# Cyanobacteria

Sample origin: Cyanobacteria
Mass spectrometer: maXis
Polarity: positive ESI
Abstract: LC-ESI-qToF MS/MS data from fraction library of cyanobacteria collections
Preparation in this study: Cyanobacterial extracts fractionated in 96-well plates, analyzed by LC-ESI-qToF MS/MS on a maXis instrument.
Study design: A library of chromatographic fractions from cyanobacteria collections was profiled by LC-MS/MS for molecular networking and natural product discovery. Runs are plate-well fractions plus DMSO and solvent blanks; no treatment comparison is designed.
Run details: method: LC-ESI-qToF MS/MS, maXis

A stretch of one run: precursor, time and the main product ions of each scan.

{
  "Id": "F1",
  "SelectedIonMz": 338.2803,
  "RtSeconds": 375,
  "mz": [105.0325, 195.0135, 201.0627, 251.1310, 252.1353, 257.1413, 258.1521, 269.1376, 270.1417, 287.1516, 291.1943, 292.1490, 295.2091, 296.2040, 297.1342, 298.1713, 315.1452, 316.1868],
  "intensity": [114, 114, 109, 999, 171, 111, 246, 481, 198, 118, 157, 151, 630, 190, 402, 225, 161, 413]
}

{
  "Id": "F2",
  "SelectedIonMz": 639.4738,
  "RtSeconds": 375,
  "mz": [164.1021, 186.0921, 211.0724, 233.0927, 245.0994, 275.1199, 287.1396, 321.1562, 321.2596, 359.2227, 385.1719, 386.1734, 405.1965, 452.6562, 537.2587, 580.3176, 606.4755, 637.3083],
  "intensity": [114, 80, 77, 90, 75, 72, 110, 74, 84, 77, 170, 146, 77, 84, 80, 75, 78, 999]
}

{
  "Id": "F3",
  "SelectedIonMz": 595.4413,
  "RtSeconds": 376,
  "mz": [243.1218, 243.1621, 245.0686, 315.1854, 319.2183, 381.6877, 385.2296, 389.2129, 436.1356, 459.2728, 477.2605, 483.2311, 509.2691, 511.2846, 515.3050, 521.3280, 566.0430, 593.3434],
  "intensity": [834, 658, 505, 529, 635, 670, 764, 553, 529, 682, 517, 623, 999, 541, 529, 682, 588, 517]
}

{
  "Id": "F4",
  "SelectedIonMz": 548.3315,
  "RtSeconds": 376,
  "mz": [195.1693, 251.1299, 252.1348, 257.1458, 258.1503, 269.1428, 270.1441, 295.1182, 347.2519, 406.2356, 437.2480, 463.3105, 464.3083, 465.2438, 488.2519, 489.2499, 490.2530, 491.2576],
  "intensity": [203, 999, 283, 333, 182, 553, 193, 212, 295, 362, 178, 536, 178, 212, 511, 358, 353, 200]
}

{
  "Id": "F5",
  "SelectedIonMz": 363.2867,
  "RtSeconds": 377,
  "mz": [135.0555, 169.9951, 171.0789, 180.0464, 195.0971, 209.1140, 235.0934, 265.1312, 268.9166, 273.1093, 286.3031, 287.3142, 299.2354, 302.2484, 320.2049, 324.1722, 345.3301, 361.2324],
  "intensity": [240, 240, 251, 240, 245, 617, 316, 257, 240, 453, 300, 251, 333, 377, 284, 245, 273, 999]
}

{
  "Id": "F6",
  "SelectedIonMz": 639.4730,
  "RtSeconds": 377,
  "mz": [135.0555, 143.0668, 186.0843, 290.1921, 295.1219, 296.1250, 301.1422, 326.1582, 363.2396, 385.1695, 386.1779, 411.2040, 448.6852, 537.2516, 574.3027, 637.3107, 637.4217, 639.4824],
  "intensity": [74, 80, 107, 80, 77, 98, 102, 83, 91, 315, 83, 76, 80, 93, 99, 999, 107, 105]
}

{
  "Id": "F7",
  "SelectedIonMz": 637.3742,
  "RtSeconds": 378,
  "mz": [136.1123, 164.1092, 212.1584, 257.1494, 317.2136, 343.1665, 359.2189, 363.1927, 369.1373, 375.2188, 385.1739, 393.1812, 422.2177, 464.8347, 512.2442, 563.2442, 634.4506, 635.4483],
  "intensity": [469, 538, 435, 435, 521, 469, 734, 427, 393, 452, 999, 444, 410, 435, 487, 700, 819, 521]
}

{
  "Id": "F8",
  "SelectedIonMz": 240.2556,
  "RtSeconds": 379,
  "mz": [81.8896, 105.0326, 131.0931, 142.1187, 164.9654, 171.0738, 187.0129, 207.0815, 207.1044, 212.0598, 220.1547],
  "intensity": [574, 487, 500, 999, 462, 574, 462, 662, 599, 512, 549]
}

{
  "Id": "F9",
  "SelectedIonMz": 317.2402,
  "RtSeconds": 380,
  "mz": [79.9757, 150.1338, 160.0311, 185.0287, 188.1167, 210.7576, 223.2017, 225.0777, 241.2452, 243.1841, 249.0505, 251.1287, 293.1355, 294.1347, 301.0766, 302.2069, 310.1780, 315.2238],
  "intensity": [414, 432, 531, 459, 441, 477, 477, 423, 558, 486, 486, 585, 513, 459, 423, 423, 441, 999]
}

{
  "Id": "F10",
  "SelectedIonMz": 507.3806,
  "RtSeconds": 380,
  "mz": [127.0371, 164.1130, 173.0891, 192.1038, 231.1100, 260.1001, 267.0856, 270.1942, 307.8376, 330.0226, 370.9441, 371.2777, 382.1859, 408.9835, 433.0948, 504.2875, 505.2620, 505.3406],
  "intensity": [661, 738, 907, 845, 738, 645, 799, 661, 907, 784, 768, 692, 692, 661, 722, 738, 815, 999]
}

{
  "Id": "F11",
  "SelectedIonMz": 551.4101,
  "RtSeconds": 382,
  "mz": [90.0620, 155.0875, 177.1183, 212.0684, 269.1941, 292.9004, 333.2154, 410.9579, 425.2177, 445.2686, 509.1991, 525.2846, 527.0006, 532.0110, 533.7890, 548.2711, 549.2820, 549.3509],
  "intensity": [291, 313, 291, 307, 313, 280, 291, 379, 412, 395, 357, 346, 296, 285, 324, 450, 999, 302]
}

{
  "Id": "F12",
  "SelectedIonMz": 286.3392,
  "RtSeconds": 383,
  "mz": [105.0672, 125.1287, 135.0786, 169.1555, 174.1012, 183.1197, 201.9287, 207.0928, 217.2034, 223.1263, 226.9417, 263.1323, 266.2568, 268.1502, 269.1777, 269.2953, 284.2892, 284.3274],
  "intensity": [737, 671, 671, 671, 655, 999, 671, 819, 557, 622, 721, 721, 705, 737, 671, 885, 737, 622]
}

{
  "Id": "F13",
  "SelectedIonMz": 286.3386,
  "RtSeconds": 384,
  "mz": [95.0880, 103.8692, 127.1448, 140.0244, 142.1021, 153.0201, 161.0651, 208.9558, 221.1598, 225.2212, 258.2452, 269.0081, 269.3085, 275.2556, 276.8991, 279.0957, 283.1834, 284.2903],
  "intensity": [637, 775, 537, 699, 600, 550, 749, 587, 600, 550, 624, 612, 824, 712, 624, 600, 550, 999]
}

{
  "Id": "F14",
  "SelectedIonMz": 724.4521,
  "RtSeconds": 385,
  "mz": [162.9777, 164.1077, 177.0522, 235.0997, 249.1098, 312.1581, 315.1329, 357.1185, 375.2362, 385.1730, 403.9962, 509.2264, 515.8405, 523.0889, 605.3204, 612.2932, 703.3562, 707.4103],
  "intensity": [488, 522, 511, 522, 732, 511, 522, 533, 843, 999, 544, 533, 500, 544, 500, 766, 522, 699]
}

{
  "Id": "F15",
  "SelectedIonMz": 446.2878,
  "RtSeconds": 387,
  "mz": [148.1240, 156.0458, 186.9150, 191.1396, 213.0754, 233.0778, 239.7422, 270.1485, 289.1490, 290.1414, 291.1525, 341.9620, 345.2009, 399.1705, 405.2372, 407.1624, 430.2337, 443.2737],
  "intensity": [709, 908, 799, 745, 763, 872, 745, 727, 945, 836, 799, 763, 709, 999, 999, 727, 745, 763]
}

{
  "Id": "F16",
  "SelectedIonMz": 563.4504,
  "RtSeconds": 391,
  "mz": [149.0940, 153.0912, 183.0278, 219.1425, 226.9399, 275.0338, 321.2129, 323.2170, 374.2586, 488.2395, 498.3127, 523.3696, 533.3792, 539.3059, 549.3397, 560.3824, 561.1712, 561.4012],
  "intensity": [373, 317, 302, 281, 281, 373, 295, 359, 359, 359, 281, 317, 408, 373, 302, 302, 345, 999]
}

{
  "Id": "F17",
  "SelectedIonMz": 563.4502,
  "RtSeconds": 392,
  "mz": [124.9930, 137.0985, 179.0997, 185.1371, 222.9659, 230.0795, 288.9291, 305.2244, 318.1855, 376.2527, 437.1883, 474.8165, 496.8667, 517.2199, 533.3731, 534.4004, 561.2870, 561.4003],
  "intensity": [445, 406, 406, 382, 515, 484, 468, 437, 421, 445, 421, 492, 382, 382, 648, 382, 492, 999]
}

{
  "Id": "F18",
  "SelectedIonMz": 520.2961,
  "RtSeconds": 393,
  "mz": [159.0809, 205.1329, 217.9574, 231.1313, 232.0883, 255.9827, 295.0879, 304.1371, 305.0714, 309.1555, 323.1964, 345.3118, 363.9820, 489.4772, 516.5458, 517.3505, 518.2333, 518.3921],
  "intensity": [743, 585, 670, 560, 560, 560, 658, 658, 622, 560, 658, 560, 658, 682, 585, 999, 560, 829]
}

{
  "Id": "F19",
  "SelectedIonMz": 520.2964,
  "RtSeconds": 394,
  "mz": [153.0572, 186.0291, 193.9703, 209.8141, 253.0586, 306.1765, 324.1894, 341.1861, 345.1345, 385.1919, 414.0667, 428.1271, 432.2252, 446.9674, 480.8638, 499.0076, 502.9497, 517.3699],
  "intensity": [521, 510, 500, 712, 500, 553, 691, 521, 521, 553, 510, 542, 733, 521, 542, 659, 542, 999]
}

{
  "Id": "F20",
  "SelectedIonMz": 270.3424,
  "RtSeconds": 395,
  "mz": [56.0675, 98.9757, 120.0848, 123.1132, 141.0648, 141.1593, 158.0483, 167.0628, 181.1188, 197.1315, 200.9020, 201.0488, 213.1682, 221.2218, 229.1234, 248.9091, 253.2134, 254.9073],
  "intensity": [724, 738, 594, 536, 536, 550, 999, 594, 579, 782, 651, 579, 608, 695, 594, 565, 637, 594]
}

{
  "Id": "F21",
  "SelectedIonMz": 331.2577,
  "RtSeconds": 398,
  "mz": [74.0218, 128.0551, 128.9621, 136.1098, 144.0826, 167.1373, 181.1080, 182.1245, 247.1413, 260.1128, 270.3205, 273.9526, 275.1893, 283.1429, 290.1275, 297.0943, 299.2008, 329.1335],
  "intensity": [806, 788, 749, 980, 691, 903, 883, 788, 768, 806, 980, 999, 845, 806, 864, 903, 788, 845]
}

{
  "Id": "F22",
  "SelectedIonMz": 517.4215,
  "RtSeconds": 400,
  "mz": [137.1359, 163.1074, 167.0913, 179.0626, 215.1029, 269.1096, 291.1799, 293.1801, 371.0788, 401.1295, 415.8668, 418.2485, 432.2054, 439.1383, 477.2166, 480.1615, 481.3484, 515.2128],
  "intensity": [741, 723, 930, 723, 861, 896, 999, 758, 741, 896, 982, 741, 792, 827, 723, 792, 741, 792]
}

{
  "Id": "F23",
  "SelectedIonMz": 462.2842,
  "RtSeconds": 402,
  "mz": [143.0861, 145.1096, 154.0487, 176.1083, 177.0893, 204.0202, 207.0846, 224.1088, 229.1028, 241.8054, 250.1779, 265.1479, 337.1562, 338.1275, 338.1636, 394.2365, 415.1936, 459.2683],
  "intensity": [568, 588, 480, 480, 607, 490, 607, 549, 500, 588, 774, 480, 999, 500, 578, 774, 500, 627]
}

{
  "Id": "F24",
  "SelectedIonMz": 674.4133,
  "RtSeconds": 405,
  "mz": [269.1226, 288.9157, 311.1605, 319.1106, 341.1273, 362.1642, 365.2439, 379.6693, 405.2014, 408.1515, 447.2513, 474.2881, 517.1072, 604.2145, 628.3488, 642.7520, 671.3821, 672.4080],
  "intensity": [240, 232, 283, 219, 227, 459, 210, 227, 219, 999, 249, 219, 219, 223, 279, 219, 274, 279]
}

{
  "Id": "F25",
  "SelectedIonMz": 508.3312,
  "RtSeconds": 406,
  "mz": [125.1000, 156.1355, 174.0438, 197.1375, 239.0958, 240.9242, 247.1387, 269.1292, 314.1941, 315.1826, 317.6678, 377.1454, 383.2221, 458.2211, 458.7111, 498.8967, 505.3193, 505.8016],
  "intensity": [712, 616, 602, 575, 575, 684, 753, 630, 670, 643, 643, 643, 698, 712, 821, 630, 999, 588]
}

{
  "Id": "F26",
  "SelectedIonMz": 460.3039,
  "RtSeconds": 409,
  "mz": [163.0720, 183.0529, 221.1307, 247.1328, 320.7937, 322.8144, 355.7377, 361.1824, 363.1746, 363.2314, 385.1704, 395.2408, 407.7177, 413.2376, 437.2309, 449.1840, 454.0350, 458.1549],
  "intensity": [675, 661, 704, 675, 675, 718, 732, 675, 745, 732, 999, 675, 704, 760, 887, 745, 858, 774]
}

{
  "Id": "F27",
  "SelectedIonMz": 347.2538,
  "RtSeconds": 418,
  "mz": [121.1077, 129.1431, 135.0810, 142.1305, 187.2035, 221.1125, 223.0729, 249.1543, 267.1896, 280.0940, 294.8213, 306.0873, 306.2370, 317.0434, 323.9517, 345.2004, 345.2395, 345.2855],
  "intensity": [44, 54, 47, 43, 61, 49, 48, 54, 66, 57, 44, 56, 61, 47, 55, 70, 999, 45]
}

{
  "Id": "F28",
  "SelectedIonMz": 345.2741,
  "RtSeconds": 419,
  "mz": [121.1012, 143.0908, 175.8600, 181.0923, 195.7762, 242.0870, 245.1467, 247.1324, 249.1357, 253.2455, 267.1891, 281.1044, 292.1826, 294.1829, 297.8775, 306.9168, 323.2575, 343.2217],
  "intensity": [670, 999, 450, 510, 440, 480, 410, 540, 410, 370, 430, 430, 370, 370, 410, 440, 760, 640]
}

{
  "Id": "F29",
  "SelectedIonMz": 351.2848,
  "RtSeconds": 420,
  "mz": [107.0924, 111.0643, 161.1257, 175.1454, 209.1371, 213.0434, 234.1545, 247.9024, 271.1732, 273.9232, 283.2001, 288.2528, 293.1730, 321.8881, 348.2358, 349.0347, 349.1750, 349.2345],
  "intensity": [123, 110, 108, 110, 125, 113, 113, 130, 108, 110, 115, 137, 113, 125, 123, 130, 999, 255]
}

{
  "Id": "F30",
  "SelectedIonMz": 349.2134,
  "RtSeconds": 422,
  "mz": [109.1036, 119.0859, 121.0507, 123.0912, 145.0614, 201.1561, 219.0988, 236.1443, 237.1699, 249.0851, 250.1321, 271.9210, 278.1323, 286.1819, 316.1333, 346.3702, 347.1663, 347.2192],
  "intensity": [597, 585, 585, 573, 609, 682, 609, 597, 585, 633, 707, 731, 780, 633, 695, 646, 999, 914]
}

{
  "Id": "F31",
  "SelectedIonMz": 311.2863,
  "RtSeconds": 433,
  "mz": [109.1034, 151.1130, 151.1512, 156.1475, 168.1112, 175.9527, 189.1606, 190.1583, 206.1029, 235.1297, 247.1037, 268.1010, 279.2350, 285.8954, 291.2641, 308.7422, 309.1340, 309.2234],
  "intensity": [703, 579, 629, 703, 604, 568, 579, 506, 555, 506, 530, 604, 740, 543, 518, 568, 506, 999]
}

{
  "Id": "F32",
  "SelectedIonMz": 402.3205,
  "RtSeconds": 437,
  "mz": [182.0735, 192.1037, 193.0869, 199.0923, 214.0495, 217.0678, 234.0901, 235.0925, 236.0883, 283.2550, 321.2384, 333.1613, 341.2372, 356.1534, 386.2701, 399.3046, 399.4287, 400.2087],
  "intensity": [108, 106, 90, 98, 106, 134, 999, 163, 96, 90, 87, 87, 94, 92, 85, 238, 102, 90]
}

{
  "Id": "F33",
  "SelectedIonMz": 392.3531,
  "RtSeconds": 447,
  "mz": [94.0294, 164.1051, 178.1199, 192.1360, 220.1699, 221.1722, 222.1775, 236.1602, 238.1753, 239.1767, 250.1746, 251.1795, 264.1934, 275.3052, 295.1939, 325.2636, 374.2987, 375.3067],
  "intensity": [135, 367, 330, 167, 437, 999, 734, 317, 137, 174, 740, 150, 167, 116, 124, 172, 684, 247]
}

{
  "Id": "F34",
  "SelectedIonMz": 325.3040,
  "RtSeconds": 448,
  "mz": [123.1133, 137.0939, 150.1363, 156.1378, 175.0743, 193.1507, 221.8708, 249.8302, 257.2516, 263.0873, 271.0783, 278.2220, 286.2999, 307.2508, 315.2071, 323.2161],
  "intensity": [754, 734, 836, 897, 856, 815, 836, 836, 713, 999, 774, 754, 754, 693, 836, 632]
}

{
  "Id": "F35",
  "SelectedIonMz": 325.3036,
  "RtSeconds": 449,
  "mz": [135.0510, 135.1183, 139.1075, 165.1239, 219.0635, 243.0477, 256.2566, 257.9063, 261.2603, 272.1378, 274.1738, 279.2355, 282.2599, 285.2695, 287.3144, 295.1631, 305.2488, 306.1640],
  "intensity": [644, 796, 728, 694, 931, 762, 694, 830, 711, 965, 677, 999, 677, 694, 644, 711, 745, 694]
}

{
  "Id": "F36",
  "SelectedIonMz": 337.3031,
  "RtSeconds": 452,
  "mz": [123.0798, 149.0964, 161.1353, 162.0638, 168.1471, 195.1383, 224.1049, 227.0640, 239.9727, 259.3169, 263.7584, 264.1884, 301.2865, 309.2280, 317.1736, 317.8580, 319.3089, 335.2379],
  "intensity": [742, 621, 662, 702, 770, 594, 702, 729, 729, 688, 675, 634, 648, 608, 770, 634, 648, 999]
}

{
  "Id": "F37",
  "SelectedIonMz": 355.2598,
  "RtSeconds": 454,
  "mz": [98.9891, 142.1590, 152.0198, 163.0744, 167.1144, 177.1687, 201.9501, 204.0569, 249.1166, 250.2046, 251.1499, 277.1343, 295.2281, 319.1590, 331.0431, 335.1729, 353.2078, 353.2694],
  "intensity": [533, 495, 563, 485, 601, 456, 456, 572, 456, 456, 485, 514, 543, 495, 504, 465, 999, 514]
}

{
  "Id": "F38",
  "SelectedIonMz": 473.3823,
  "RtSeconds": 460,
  "mz": [128.0685, 161.1228, 163.0738, 213.0600, 241.0995, 241.1304, 262.0644, 263.1319, 267.1690, 292.2361, 297.1610, 363.1957, 382.3953, 395.2864, 427.2122, 470.7910, 471.2385, 471.7501],
  "intensity": [811, 681, 666, 681, 768, 637, 637, 782, 710, 666, 637, 652, 724, 666, 927, 941, 999, 724]
}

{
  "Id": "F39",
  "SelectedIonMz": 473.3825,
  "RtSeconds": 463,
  "mz": [110.0701, 134.9998, 135.0762, 153.0618, 181.1026, 204.0822, 274.1469, 276.9285, 301.1694, 325.2779, 351.1158, 431.2574, 445.3066, 470.2215, 470.7913, 471.2652, 471.3226, 471.7591],
  "intensity": [335, 320, 306, 500, 306, 358, 403, 306, 999, 328, 298, 298, 358, 320, 335, 298, 335, 388]
}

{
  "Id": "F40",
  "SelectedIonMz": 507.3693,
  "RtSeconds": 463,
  "mz": [149.0966, 151.1155, 164.0615, 185.0880, 189.1223, 225.1581, 287.1385, 313.1711, 364.2180, 375.2491, 377.2951, 423.4857, 459.9596, 466.5605, 479.2852, 504.7445, 505.3054, 505.3617],
  "intensity": [609, 548, 670, 597, 548, 548, 792, 634, 963, 573, 597, 622, 597, 585, 938, 597, 974, 999]
}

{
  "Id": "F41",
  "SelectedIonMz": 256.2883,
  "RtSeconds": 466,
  "mz": [67.9042, 76.9090, 102.0962, 105.8502, 153.2001, 158.9607, 203.1343, 217.0830, 218.0458, 222.2121, 223.0554, 227.1490, 229.1029, 231.9341, 238.2535, 239.1913, 244.1538, 254.1174],
  "intensity": [520, 903, 794, 547, 684, 616, 725, 588, 547, 534, 547, 753, 520, 547, 561, 520, 889, 999]
}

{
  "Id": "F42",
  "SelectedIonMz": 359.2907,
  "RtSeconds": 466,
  "mz": [118.0698, 133.0993, 143.0838, 174.9271, 199.0647, 209.0971, 220.9300, 241.9664, 251.1376, 274.7511, 278.2457, 283.0164, 284.9213, 292.1522, 295.0952, 295.2182, 317.9340, 345.2902],
  "intensity": [696, 677, 731, 945, 749, 642, 999, 874, 660, 731, 624, 803, 696, 731, 713, 892, 624, 838]
}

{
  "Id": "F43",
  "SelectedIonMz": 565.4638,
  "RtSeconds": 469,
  "mz": [161.1386, 183.0932, 249.1673, 263.1281, 317.2284, 325.2755, 345.6602, 346.2247, 365.6819, 383.1795, 419.8092, 500.3829, 529.3395, 535.3950, 541.6633, 551.4151, 562.3293, 562.3892],
  "intensity": [637, 999, 662, 787, 812, 600, 574, 849, 712, 624, 574, 787, 824, 624, 574, 600, 600, 762]
}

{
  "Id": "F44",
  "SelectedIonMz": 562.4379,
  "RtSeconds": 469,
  "mz": [135.1113, 147.1160, 175.1089, 220.9314, 233.1481, 236.0378, 249.1076, 253.1508, 320.8649, 362.9279, 383.3045, 394.1974, 430.9283, 431.6888, 482.9483, 551.3029, 560.4013, 560.8155],
  "intensity": [631, 552, 552, 552, 605, 697, 578, 605, 670, 999, 631, 552, 802, 710, 552, 644, 578, 605]
}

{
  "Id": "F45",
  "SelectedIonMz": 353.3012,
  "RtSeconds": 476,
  "mz": [165.0755, 177.0868, 181.1218, 184.9829, 187.1084, 237.1181, 253.1410, 254.1013, 263.2318, 264.2315, 285.1463, 293.1836, 306.1537, 321.3175, 324.7728, 336.2562, 338.3442, 351.2486],
  "intensity": [917, 721, 688, 704, 999, 754, 802, 704, 835, 770, 819, 688, 721, 721, 786, 868, 770, 786]
}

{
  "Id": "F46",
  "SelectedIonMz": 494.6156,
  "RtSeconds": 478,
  "mz": [176.9995, 188.1034, 209.1144, 217.0566, 237.1274, 238.1429, 243.2962, 324.1958, 329.1380, 330.1172, 341.1602, 342.1771, 362.9278, 399.7359, 415.2333, 450.2091, 459.2570, 466.2910],
  "intensity": [468, 592, 442, 513, 424, 389, 539, 477, 539, 460, 999, 513, 407, 433, 910, 513, 407, 495]
}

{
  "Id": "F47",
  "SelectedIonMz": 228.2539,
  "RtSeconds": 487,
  "mz": [100.9331, 114.9549, 123.1112, 128.0599, 128.9488, 130.9953, 135.9476, 137.1312, 141.9599, 145.9295, 163.9413, 184.0745, 184.1096, 186.9532, 195.1724, 197.1123],
  "intensity": [330, 405, 367, 443, 999, 387, 387, 462, 367, 858, 697, 424, 537, 924, 434, 443]
}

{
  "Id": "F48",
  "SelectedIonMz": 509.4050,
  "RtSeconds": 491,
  "mz": [237.1344, 238.1358, 261.7080, 292.1879, 293.1966, 294.1975, 341.1649, 342.1676, 467.8009, 507.3321, 507.4035],
  "intensity": [72, 53, 44, 119, 243, 50, 999, 231, 49, 80, 44]
}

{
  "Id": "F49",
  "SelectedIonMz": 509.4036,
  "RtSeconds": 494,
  "mz": [109.0618, 117.0896, 170.0973, 183.0812, 196.0513, 198.1524, 200.1633, 212.1376, 217.1103, 223.1127, 292.1931, 293.1984, 340.1603, 341.1645, 342.1662, 443.3843, 464.2459, 507.3227],
  "intensity": [81, 76, 61, 58, 67, 83, 61, 62, 72, 61, 70, 240, 61, 999, 231, 63, 62, 103]
}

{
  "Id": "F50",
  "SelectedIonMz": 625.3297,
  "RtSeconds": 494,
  "mz": [137.0609, 423.1946, 424.8871, 451.2131, 465.2225, 494.2588, 503.2332, 504.2343, 509.2242, 521.2527, 522.2558, 523.2397, 538.2491, 539.2504, 547.2300, 565.2419, 566.2464, 623.3842],
  "intensity": [587, 537, 528, 801, 587, 495, 487, 561, 702, 693, 851, 479, 999, 974, 834, 752, 454, 719]
}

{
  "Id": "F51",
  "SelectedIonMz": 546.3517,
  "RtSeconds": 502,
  "mz": [191.0489, 262.1425, 278.1724, 279.1766, 281.9324, 291.1986, 293.1455, 325.1709, 353.6719, 390.1998, 412.2420, 446.2059, 447.2055, 448.2083, 481.2610, 498.3498, 517.7952, 543.3538],
  "intensity": [91, 100, 999, 120, 79, 79, 93, 90, 90, 80, 245, 150, 111, 107, 85, 103, 85, 96]
}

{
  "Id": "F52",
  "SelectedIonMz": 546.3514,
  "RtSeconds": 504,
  "mz": [203.0656, 243.0819, 250.1779, 278.1725, 279.1767, 396.2140, 412.2452, 413.2460, 446.2018, 447.2093, 448.2110, 449.2134, 510.3218],
  "intensity": [41, 48, 45, 999, 70, 47, 108, 79, 118, 146, 46, 45, 52]
}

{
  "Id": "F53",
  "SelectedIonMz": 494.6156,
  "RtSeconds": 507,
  "mz": [109.1015, 158.9780, 167.0346, 210.1023, 226.9490, 242.2926, 249.0600, 264.8883, 269.1484, 341.1675, 351.3027, 362.9386, 366.1532, 366.2751, 423.1873, 447.3037, 448.1796, 492.3035],
  "intensity": [707, 615, 615, 707, 615, 861, 630, 691, 676, 722, 661, 999, 615, 676, 722, 707, 784, 661]
}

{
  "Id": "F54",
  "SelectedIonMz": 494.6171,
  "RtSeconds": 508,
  "mz": [129.0707, 141.0932, 149.0166, 203.1679, 215.1078, 220.9348, 233.1566, 235.2124, 242.2811, 243.2834, 288.9130, 325.2208, 337.1065, 350.1658, 357.8719, 408.7057, 425.8976, 491.3059],
  "intensity": [482, 662, 578, 482, 590, 517, 505, 505, 542, 470, 999, 590, 566, 554, 505, 674, 542, 590]
}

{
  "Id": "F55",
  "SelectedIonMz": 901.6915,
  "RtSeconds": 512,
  "mz": [109.0264, 124.9860, 226.9489, 237.0867, 251.1083, 288.9179, 354.9257, 401.9377, 450.7058, 481.9409, 496.1382, 566.8950, 578.9179, 710.3120, 788.5087, 802.5272, 815.5131, 848.6962],
  "intensity": [540, 530, 460, 460, 530, 450, 470, 520, 470, 470, 450, 669, 490, 470, 460, 619, 999, 530]
}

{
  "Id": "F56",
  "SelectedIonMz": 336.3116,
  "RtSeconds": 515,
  "mz": [121.1006, 131.0038, 137.0979, 149.0112, 154.8096, 178.1314, 179.1390, 223.0363, 223.1344, 252.1433, 273.8991, 281.2131, 284.2080, 287.2356, 305.2428, 318.3070, 325.0941, 333.1488],
  "intensity": [347, 999, 372, 405, 355, 504, 421, 363, 330, 405, 330, 603, 504, 338, 462, 405, 380, 347]
}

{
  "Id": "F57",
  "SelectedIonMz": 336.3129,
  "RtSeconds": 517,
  "mz": [122.1038, 149.0091, 161.8056, 177.1260, 192.0841, 207.1687, 214.9149, 226.9534, 237.2646, 305.2447, 313.8652, 325.6799, 327.7051],
  "intensity": [697, 754, 810, 999, 867, 697, 829, 792, 980, 924, 659, 697, 867]
}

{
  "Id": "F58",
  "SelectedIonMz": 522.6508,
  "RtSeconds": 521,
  "mz": [147.0281, 183.0597, 227.1327, 231.1333, 245.1142, 270.3172, 277.8956, 294.2120, 308.1507, 341.1752, 343.6813, 410.1982, 418.2630, 448.2409, 455.2626, 475.2482, 518.4858, 519.3270],
  "intensity": [752, 727, 688, 649, 610, 714, 688, 571, 662, 740, 662, 571, 610, 610, 999, 662, 727, 662]
}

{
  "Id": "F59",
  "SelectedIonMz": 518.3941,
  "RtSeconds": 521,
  "mz": [125.0592, 133.9886, 139.0787, 140.0638, 193.1194, 194.0636, 245.1921, 257.0206, 288.9312, 316.1992, 326.1462, 405.1953, 408.2296, 447.2723, 510.7701, 515.3890, 515.8608, 516.3915],
  "intensity": [281, 333, 253, 270, 258, 276, 247, 247, 281, 281, 281, 276, 327, 310, 390, 999, 253, 609]
}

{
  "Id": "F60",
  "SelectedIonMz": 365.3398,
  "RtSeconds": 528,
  "mz": [65.9744, 109.1031, 111.1245, 158.9647, 171.1146, 190.8966, 195.1184, 286.3152, 287.1409, 295.1821, 322.0580, 325.1404, 362.2281, 362.7889, 363.1679, 363.2043, 363.2857, 363.3123],
  "intensity": [596, 661, 661, 571, 545, 545, 726, 999, 713, 739, 596, 545, 583, 674, 648, 934, 700, 752]
}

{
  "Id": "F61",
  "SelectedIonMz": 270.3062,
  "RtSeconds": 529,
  "mz": [156.8941, 166.1042, 179.0405, 195.1021, 195.1799, 200.1350, 212.1895, 238.2216, 268.2657],
  "intensity": [838, 999, 660, 910, 696, 767, 785, 749, 482]
}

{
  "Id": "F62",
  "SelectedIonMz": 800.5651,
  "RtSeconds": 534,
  "mz": [158.9726, 161.0192, 207.0695, 218.0772, 253.0546, 337.1387, 339.1618, 364.2406, 365.1286, 391.2882, 413.0899, 437.1871, 442.1613, 493.2963, 613.3581, 664.7620, 678.3722, 797.5880],
  "intensity": [613, 554, 445, 435, 465, 465, 722, 495, 445, 435, 455, 544, 485, 485, 999, 445, 445, 604]
}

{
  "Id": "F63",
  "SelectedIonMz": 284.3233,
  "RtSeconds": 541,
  "mz": [75.9484, 93.0649, 102.0918, 123.1175, 149.1282, 163.1451, 179.0861, 195.1802, 205.0641, 211.0608, 225.2417, 227.1303, 247.2381, 265.2375, 266.2955, 267.2674, 268.2896, 282.2849],
  "intensity": [476, 355, 430, 476, 448, 374, 364, 355, 532, 420, 504, 364, 383, 411, 457, 430, 346, 999]
}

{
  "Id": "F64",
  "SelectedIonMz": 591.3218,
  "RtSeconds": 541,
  "mz": [151.0323, 213.0808, 229.0388, 259.1249, 273.1460, 274.1831, 291.1349, 443.2462, 460.2199, 468.1909, 518.2605, 526.2925, 531.2437, 532.2343, 553.8364, 588.4140, 589.4062, 589.7181],
  "intensity": [300, 231, 226, 256, 266, 246, 236, 246, 231, 241, 300, 285, 473, 335, 236, 236, 999, 241]
}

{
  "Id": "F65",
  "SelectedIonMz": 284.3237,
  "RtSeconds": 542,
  "mz": [102.0859, 141.9574, 151.1500, 167.1427, 169.1633, 186.0969, 193.1534, 214.2506, 225.1375, 231.2402, 232.8651, 240.2355, 248.2567, 260.0039, 265.1411, 265.2430, 268.2970, 282.2841],
  "intensity": [792, 810, 689, 741, 689, 655, 724, 896, 948, 775, 707, 724, 982, 758, 999, 741, 655, 724]
}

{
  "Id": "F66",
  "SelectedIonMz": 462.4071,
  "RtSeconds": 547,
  "mz": [62.0564, 82.9862, 111.0808, 132.9726, 151.0738, 171.0578, 186.0829, 203.1024, 226.9503, 242.2776, 243.1247, 249.1475, 338.1519, 345.9438, 403.4115, 419.8157, 445.3862, 460.1643],
  "intensity": [701, 820, 716, 611, 581, 686, 641, 641, 999, 641, 581, 641, 775, 611, 701, 641, 820, 686]
}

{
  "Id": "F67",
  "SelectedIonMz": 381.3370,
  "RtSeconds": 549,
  "mz": [106.9172, 109.1008, 110.1098, 127.1087, 157.1014, 174.9450, 181.8935, 256.8171, 264.9268, 287.2464, 287.8707, 295.1897, 301.1384, 316.0762, 327.7520, 329.2309, 341.1628, 343.0701],
  "intensity": [318, 999, 318, 344, 304, 311, 265, 337, 470, 364, 284, 271, 344, 351, 364, 258, 265, 284]
}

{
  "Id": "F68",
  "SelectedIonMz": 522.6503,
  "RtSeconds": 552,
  "mz": [161.1000, 162.9086, 221.1327, 270.3135, 283.2296, 310.2093, 327.2151, 349.6849, 411.8654, 453.1978, 456.1301, 457.2274, 464.4946, 477.4252, 512.3691, 519.3118, 520.3146, 520.5828],
  "intensity": [382, 294, 367, 999, 323, 522, 397, 287, 411, 287, 323, 375, 287, 316, 301, 353, 294, 301]
}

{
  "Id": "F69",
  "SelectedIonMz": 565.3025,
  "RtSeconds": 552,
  "mz": [226.9573, 291.1815, 294.9333, 347.2427, 348.2454, 395.2134, 420.2247, 452.2243, 453.2235, 475.2610, 503.2458, 504.2477, 506.1445, 508.2061, 521.2460, 522.2541, 537.2558, 563.3977],
  "intensity": [261, 501, 230, 314, 265, 604, 342, 230, 254, 219, 371, 240, 244, 226, 219, 222, 346, 999]
}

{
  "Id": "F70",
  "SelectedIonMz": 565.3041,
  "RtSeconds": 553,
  "mz": [147.1203, 158.9678, 226.9508, 237.1329, 291.1847, 294.9364, 340.1643, 346.2320, 347.2430, 362.9212, 395.2118, 396.2174, 430.9237, 477.2018, 503.2445, 537.2486, 563.3315, 563.3978],
  "intensity": [74, 78, 213, 102, 89, 108, 101, 108, 198, 95, 306, 137, 78, 119, 102, 166, 82, 999]
}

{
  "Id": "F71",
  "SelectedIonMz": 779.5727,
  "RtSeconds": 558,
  "mz": [119.0835, 158.9676, 205.1695, 226.9544, 469.2745, 470.2736, 541.2950, 653.3838, 654.3942, 693.4185, 694.4233, 705.4565, 733.4493, 734.4470, 735.4328, 735.4706, 761.4779, 777.3329],
  "intensity": [229, 246, 326, 373, 983, 466, 364, 999, 610, 728, 546, 262, 923, 428, 267, 254, 440, 220]
}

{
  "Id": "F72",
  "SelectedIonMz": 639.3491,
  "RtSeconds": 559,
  "mz": [226.9527, 255.1802, 451.2129, 452.2281, 492.2594, 503.2343, 505.2537, 507.2743, 508.2842, 521.2528, 535.2670, 537.2531, 551.2585, 552.2719, 553.2709, 562.2481, 569.5324, 636.4453],
  "intensity": [513, 576, 693, 621, 612, 882, 540, 873, 612, 648, 936, 855, 612, 981, 531, 999, 639, 585]
}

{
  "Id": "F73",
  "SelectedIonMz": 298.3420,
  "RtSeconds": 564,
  "mz": [141.9526, 162.9623, 169.8369, 184.8892, 209.1600, 223.1352, 255.2507, 256.2632, 257.2665, 258.2676, 271.7011, 296.2957],
  "intensity": [67, 54, 54, 56, 73, 59, 57, 999, 127, 67, 57, 92]
}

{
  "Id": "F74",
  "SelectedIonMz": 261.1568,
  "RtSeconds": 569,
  "mz": [47.9117, 153.0885, 178.9793, 187.0585, 187.9305, 199.8647, 220.8691, 231.1395, 259.0751, 259.2142, 259.2787],
  "intensity": [522, 611, 626, 552, 567, 537, 522, 552, 596, 746, 999]
}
